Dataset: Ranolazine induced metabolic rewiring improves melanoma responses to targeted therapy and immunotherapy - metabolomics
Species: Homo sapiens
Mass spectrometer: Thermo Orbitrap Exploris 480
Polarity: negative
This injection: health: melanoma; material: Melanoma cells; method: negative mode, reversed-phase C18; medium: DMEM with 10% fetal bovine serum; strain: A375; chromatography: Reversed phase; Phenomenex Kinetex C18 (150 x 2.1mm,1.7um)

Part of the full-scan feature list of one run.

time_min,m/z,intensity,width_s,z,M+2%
0.67,490.907,3.7e5,1,-,-
0.67,750.950,3.5e5,2,-,-
0.67,217.048,3.4e5,1,-,-
0.67,118.051,3.4e5,2,-,-
0.67,528.947,3.3e5,3,-,-
0.67,726.905,3.3e5,2,-,-
0.67,518.917,3.3e5,2,-,-
0.67,600.921,3.2e5,1,-,-
0.67,336.948,2.9e5,1,-,-
0.67,808.908,2.8e5,1,-,-
0.67,104.035,2.7e5,5,-,-
0.67,474.912,2.6e5,1,-,-
0.67,520.914,2.6e5,1,-,-
0.67,608.908,2.5e5,2,-,-
0.67,336.930,2.1e5,3,-,-
0.67,682.924,1.9e5,2,-,-
0.67,506.901,1.8e5,2,-,-
0.67,500.953,1.5e5,3,-,-
0.67,506.920,1.5e5,2,-,-
0.67,816.940,1.4e5,2,-,-
0.67,432.948,6.6e5,4,-,-
0.67,610.988,6.2e5,4,-,-
0.67,460.959,6.0e5,3,-,-
0.67,378.956,4.9e5,2,-,-
0.67,609.994,4.5e5,3,-,-
0.67,624.965,4.2e5,4,-,-
0.67,446.943,3.6e5,2,-,-
0.67,98.025,3.5e5,2,-,-
0.67,736.934,3.0e5,1,-,-
0.67,734.937,2.9e5,2,-,-
0.67,88.040,2.9e5,3,-,-
0.67,418.950,2.7e5,2,-,-
0.67,690.910,2.6e5,2,-,-
0.67,462.956,2.5e5,1,-,-
0.67,691.997,2.4e5,4,-,-
0.67,364.940,2.3e5,2,-,-
0.67,806.912,2.3e5,1,-,-
0.67,254.926,2.0e5,2,-,-
0.67,594.892,2.0e5,1,-,-
0.67,506.937,1.9e5,1,-,-
0.67,71.014,1.9e5,5,-,-
0.67,677.982,1.7e5,3,-,-
0.67,666.867,1.7e5,1,-,-
0.67,85.004,1.4e5,3,-,-
0.67,854.917,1.2e5,2,-,-
0.67,888.915,1.1e5,2,-,-
0.68,382.550,3.6e5,1,-,-
0.68,596.954,2.6e5,4,-,-
0.68,758.899,2.5e5,1,-,-
0.68,262.976,2.2e5,5,-,-
0.68,772.914,2.0e5,2,-,-
0.68,544.959,2.0e5,4,-,-
0.68,342.979,1.9e5,3,-,-
0.68,154.062,4.4e5,2,-,-
0.68,346.056,2.1e5,1,-,-
0.68,670.906,1.4e5,1,-,-
0.69,760.978,1.5e5,2,-,-
0.69,936.921,1.2e5,2,-,-
0.69,362.081,7.3e5,1,-,-
0.69,184.059,6.7e5,1,-,-
0.69,280.078,5.8e5,1,-,-
0.69,129.056,5.6e5,2,-,-
0.69,294.094,5.6e5,1,-,-
0.69,444.084,5.5e5,1,-,-
0.69,230.047,5.3e5,1,-,-
0.69,111.020,4.6e5,1,-,-
0.69,257.103,4.6e5,1,-,-
0.69,259.119,4.4e5,1,-,-
0.69,229.108,4.3e5,1,-,-
0.69,187.098,3.9e5,1,-,-
0.69,526.087,3.3e5,1,-,-
0.69,662.963,3.0e5,3,-,-
0.69,157.051,2.1e5,1,-,-
0.69,678.957,1.3e5,2,-,-
0.69,145.051,1.2e5,1,-,-
0.70,376.097,5.7e5,1,-,-
0.70,458.100,4.2e5,2,-,-
0.70,692.991,4.0e5,3,-,-
0.70,514.951,3.8e5,4,-,-
0.70,115.040,3.7e5,6,-,-
0.70,344.979,3.5e5,6,-,-
0.70,840.984,3.2e5,3,-,-
0.70,99.020,1.8e5,5,-,-
0.70,234.976,1.5e5,3,-,-
0.70,758.981,5.4e5,2,-,-
0.70,706.969,4.3e5,2,-,-
0.70,426.982,3.5e5,5,-,-
0.70,678.975,3.4e5,3,-,-
0.70,121.030,3.3e5,16,-,-
0.70,610.949,3.2e5,4,-,-
0.70,620.978,3.1e5,3,-,-
0.70,782.943,3.0e5,5,-,-
0.70,590.989,3.0e5,3,-,-
0.70,456.972,2.5e5,4,-,-
0.70,864.946,2.4e5,4,-,-
0.70,960.964,2.4e5,4,-,-
0.70,922.987,2.3e5,3,-,-
0.70,692.953,2.3e5,3,-,-
0.70,937.002,2.3e5,3,-,-
0.70,626.962,1.9e5,3,-,-
